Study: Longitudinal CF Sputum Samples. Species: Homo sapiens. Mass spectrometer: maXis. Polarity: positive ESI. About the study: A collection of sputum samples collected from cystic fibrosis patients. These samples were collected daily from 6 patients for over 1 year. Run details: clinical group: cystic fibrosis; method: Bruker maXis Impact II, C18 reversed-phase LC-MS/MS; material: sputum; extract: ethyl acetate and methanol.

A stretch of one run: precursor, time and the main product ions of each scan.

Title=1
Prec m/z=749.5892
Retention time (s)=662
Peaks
109.100;0.05
184.073;1.00
185.075;0.10
361.275;0.20
389.308;0.05
392.289;0.05
605.547;0.16
606.550;0.12
746.610;0.07
749.580;0.04
$$$$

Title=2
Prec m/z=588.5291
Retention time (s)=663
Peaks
97.058;0.02
100.046;0.02
123.044;0.04
207.093;0.02
239.094;0.02
267.159;0.02
439.403;0.02
533.367;0.02
585.312;0.02
588.535;1.00
$$$$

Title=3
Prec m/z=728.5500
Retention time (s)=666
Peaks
146.979;0.09
184.072;1.00
294.139;0.06
337.273;0.15
338.274;0.05
339.290;0.18
340.293;0.04
523.477;0.05
545.449;0.04
585.527;0.07
$$$$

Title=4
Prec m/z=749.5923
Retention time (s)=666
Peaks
164.007;0.04
184.072;1.00
185.076;0.06
361.271;0.17
362.271;0.04
389.303;0.04
605.547;0.15
606.557;0.11
611.540;0.04
746.608;0.08
$$$$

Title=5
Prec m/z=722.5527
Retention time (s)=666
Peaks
124.998;0.04
164.004;0.03
184.072;0.74
185.076;0.15
359.256;0.03
540.472;0.03
578.521;0.02
581.492;0.02
720.593;0.03
722.553;1.00
$$$$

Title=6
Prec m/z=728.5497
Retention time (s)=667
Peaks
146.982;0.06
184.072;1.00
239.091;0.05
294.136;0.07
337.275;0.22
339.289;0.18
390.275;0.05
391.277;0.05
585.521;0.06
669.448;0.09
$$$$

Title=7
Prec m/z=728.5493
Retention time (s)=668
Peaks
146.979;0.07
184.072;1.00
239.092;0.07
337.273;0.26
339.288;0.16
392.286;0.05
545.456;0.04
585.521;0.06
589.556;0.05
669.438;0.08
$$$$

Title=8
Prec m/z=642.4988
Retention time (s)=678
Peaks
165.049;0.08
173.155;0.11
211.059;1.00
212.066;0.22
221.117;0.09
229.068;0.12
294.243;0.09
296.221;0.11
313.181;0.11
640.555;0.13
$$$$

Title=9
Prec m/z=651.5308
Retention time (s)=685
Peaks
163.112;0.10
220.097;0.13
236.125;0.11
262.109;0.64
264.121;1.00
264.277;0.12
280.115;0.41
281.118;0.13
282.130;0.48
648.448;0.12
$$$$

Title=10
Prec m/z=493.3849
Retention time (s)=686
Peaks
115.074;0.09
251.049;0.14
269.133;0.62
270.146;0.08
271.136;0.08
381.261;0.74
382.262;0.45
410.177;0.11
447.281;0.11
493.387;1.00
$$$$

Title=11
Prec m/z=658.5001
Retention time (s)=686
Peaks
225.072;0.03
227.093;0.04
432.235;0.04
434.245;0.03
434.278;0.03
544.359;0.13
546.374;0.18
547.385;0.03
656.486;0.42
658.500;1.00
$$$$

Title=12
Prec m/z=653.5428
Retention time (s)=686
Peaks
190.126;0.08
192.140;0.24
262.106;0.59
263.110;0.11
264.122;1.00
265.126;0.32
280.112;0.24
282.131;0.35
544.360;0.17
545.359;0.08
$$$$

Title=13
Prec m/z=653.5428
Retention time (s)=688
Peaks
190.118;0.17
192.135;0.20
236.125;0.12
237.121;0.08
262.103;0.35
264.122;1.00
265.126;0.11
280.115;0.18
282.132;0.47
544.363;0.18
$$$$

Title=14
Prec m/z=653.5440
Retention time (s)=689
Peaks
150.089;0.04
190.120;0.05
192.136;0.19
193.139;0.05
218.115;0.05
236.124;0.13
262.109;0.12
264.122;1.00
265.126;0.14
282.135;0.23
$$$$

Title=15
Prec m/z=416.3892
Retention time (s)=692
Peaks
135.118;0.05
150.089;0.41
151.095;0.11
164.104;0.07
165.109;0.09
176.110;0.04
188.149;0.04
209.169;0.08
264.139;0.06
416.390;1.00
$$$$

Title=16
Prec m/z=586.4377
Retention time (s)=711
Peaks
154.081;0.04
362.187;0.10
364.190;0.05
418.251;0.49
419.253;0.09
474.314;1.00
475.313;0.21
530.373;0.33
531.376;0.08
586.435;0.10
$$$$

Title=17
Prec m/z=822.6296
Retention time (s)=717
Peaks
184.073;1.00
185.075;0.10
618.599;0.04
762.539;0.05
763.560;0.08
764.546;0.05
818.614;0.04
819.617;0.08
820.603;0.08
822.625;0.22
$$$$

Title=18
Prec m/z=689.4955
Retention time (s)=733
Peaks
154.062;0.08
157.083;0.08
184.073;0.99
196.070;0.09
297.174;0.09
319.154;0.08
521.306;0.08
577.363;0.13
578.373;0.23
689.496;1.00
$$$$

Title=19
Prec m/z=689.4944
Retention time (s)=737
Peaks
107.083;0.03
149.058;0.03
184.072;0.35
185.071;0.03
313.125;0.04
465.241;0.04
465.276;0.03
577.376;0.26
578.380;0.05
689.494;1.00
$$$$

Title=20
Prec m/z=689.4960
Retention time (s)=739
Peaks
184.072;0.47
327.117;0.03
447.235;0.04
465.252;0.06
521.302;0.03
577.372;0.20
578.376;0.09
579.392;0.06
686.547;0.04
689.496;1.00
$$$$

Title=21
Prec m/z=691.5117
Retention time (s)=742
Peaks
184.071;0.17
272.253;0.03
339.286;0.06
465.245;0.04
467.267;0.03
577.365;0.07
579.383;0.11
580.389;0.03
689.493;0.44
691.510;1.00
$$$$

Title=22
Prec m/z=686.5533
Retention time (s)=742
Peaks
184.072;0.40
195.063;0.19
213.076;0.15
221.043;0.21
223.060;0.30
239.055;0.44
241.071;1.00
242.069;0.16
297.132;0.15
315.141;0.16
$$$$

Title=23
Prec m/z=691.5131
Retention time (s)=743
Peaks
184.073;0.30
242.072;0.02
449.249;0.02
468.265;0.02
577.371;0.05
578.380;0.04
579.386;0.16
580.416;0.02
689.499;0.33
691.511;1.00
$$$$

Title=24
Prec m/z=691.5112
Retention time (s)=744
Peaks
184.071;0.17
185.076;0.05
241.068;0.02
467.259;0.03
577.370;0.04
579.378;0.10
580.384;0.05
581.395;0.02
689.492;0.22
691.513;1.00
$$$$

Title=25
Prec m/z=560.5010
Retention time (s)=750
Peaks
175.150;0.08
225.071;0.04
267.084;0.04
277.141;0.04
283.156;0.04
311.315;0.04
427.224;0.04
430.243;0.04
557.445;0.04
560.503;1.00
$$$$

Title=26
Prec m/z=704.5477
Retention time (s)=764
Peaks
184.073;1.00
185.077;0.12
286.144;0.20
304.153;0.34
322.167;0.36
339.290;0.46
350.160;0.13
364.259;0.15
434.290;0.28
704.547;0.30
$$$$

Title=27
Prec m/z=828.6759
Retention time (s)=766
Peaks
120.967;0.06
184.074;1.00
185.088;0.07
255.230;0.06
768.608;0.06
769.464;0.05
773.515;0.13
826.576;0.07
826.662;0.07
828.685;0.07
$$$$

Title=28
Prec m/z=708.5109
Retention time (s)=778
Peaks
184.073;1.00
495.264;0.18
551.327;0.26
552.330;0.11
607.394;0.25
608.398;0.11
663.454;0.23
664.464;0.08
705.534;0.06
706.540;0.06
$$$$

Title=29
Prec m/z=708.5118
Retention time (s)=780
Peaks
184.071;0.95
495.262;0.51
496.284;0.10
551.325;0.68
552.337;0.28
607.391;1.00
608.392;0.35
663.456;0.44
664.461;0.25
665.462;0.13
$$$$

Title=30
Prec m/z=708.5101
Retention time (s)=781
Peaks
184.073;0.25
495.264;0.37
496.264;0.14
551.326;0.82
552.330;0.21
607.390;1.00
608.398;0.37
663.454;0.73
664.453;0.29
665.457;0.10
$$$$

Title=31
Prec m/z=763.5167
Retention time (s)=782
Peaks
97.075;0.03
101.069;0.84
164.010;0.04
184.073;1.00
185.076;0.10
582.487;0.03
603.534;0.03
705.482;0.10
706.485;0.06
709.532;0.03
$$$$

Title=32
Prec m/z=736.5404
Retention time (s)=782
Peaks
146.978;0.13
164.005;0.09
181.048;0.09
184.073;1.00
257.230;0.14
551.342;0.10
552.331;0.22
664.451;0.12
668.549;0.12
679.459;0.19
$$$$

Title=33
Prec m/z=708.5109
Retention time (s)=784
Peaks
184.072;0.19
495.264;0.65
496.271;0.18
551.328;0.94
552.332;0.31
607.391;1.00
608.392;0.46
609.394;0.12
663.452;0.81
664.455;0.42
$$$$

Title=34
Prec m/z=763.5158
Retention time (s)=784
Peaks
98.071;0.06
100.111;0.08
101.069;0.78
102.073;0.06
146.977;0.08
184.072;1.00
185.073;0.11
279.269;0.06
705.480;0.21
706.484;0.05
$$$$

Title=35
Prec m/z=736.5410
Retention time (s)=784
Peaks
121.103;0.09
124.994;0.08
184.073;1.00
185.077;0.34
265.247;0.13
378.272;0.07
551.330;0.10
666.530;0.10
679.461;0.11
733.573;0.09
$$$$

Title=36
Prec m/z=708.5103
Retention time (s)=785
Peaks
184.072;0.16
495.265;0.47
496.270;0.15
551.326;0.89
552.333;0.27
607.389;1.00
608.392;0.39
609.398;0.09
663.452;0.74
664.456;0.31
$$$$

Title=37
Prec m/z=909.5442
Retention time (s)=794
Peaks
184.073;0.32
283.019;1.00
284.017;0.06
286.987;0.08
627.538;0.09
628.536;0.09
629.546;0.19
649.518;0.11
907.546;0.09
909.542;0.36
$$$$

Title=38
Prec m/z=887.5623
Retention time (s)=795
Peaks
184.071;0.50
283.019;1.00
285.026;0.13
341.303;0.20
605.544;0.13
627.536;0.99
628.537;0.39
629.547;0.36
885.552;0.37
887.555;0.27
$$$$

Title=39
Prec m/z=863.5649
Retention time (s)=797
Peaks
184.072;0.87
267.275;0.09
283.014;0.22
521.529;0.12
601.521;0.22
602.500;0.09
603.531;1.00
604.537;0.30
605.548;0.70
606.553;0.24
$$$$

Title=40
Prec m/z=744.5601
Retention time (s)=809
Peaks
173.124;0.08
184.073;1.00
273.260;0.07
603.540;0.33
604.536;0.22
605.550;0.67
606.555;0.21
607.551;0.07
625.961;0.07
742.574;0.18
$$$$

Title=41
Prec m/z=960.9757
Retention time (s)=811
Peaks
223.111;0.26
291.975;0.32
475.792;0.31
480.253;0.28
505.688;0.35
802.155;0.30
804.709;0.26
816.411;0.28
946.001;0.26
960.972;1.00
$$$$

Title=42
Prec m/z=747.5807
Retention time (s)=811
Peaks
131.080;0.12
184.072;1.00
603.534;0.14
603.568;0.11
604.538;0.14
605.553;0.63
606.553;0.44
607.559;0.12
628.605;0.13
713.367;0.11
$$$$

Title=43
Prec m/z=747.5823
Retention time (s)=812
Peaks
184.072;1.00
603.527;0.14
604.556;0.09
605.552;0.71
606.552;0.18
607.562;0.11
625.834;0.10
632.091;0.10
710.701;0.10
739.391;0.14
$$$$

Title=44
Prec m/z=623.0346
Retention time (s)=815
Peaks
111.069;0.29
152.931;0.27
227.065;0.28
413.981;0.33
415.968;0.40
475.993;0.34
477.987;0.69
486.275;0.32
540.013;1.00
558.027;0.39
$$$$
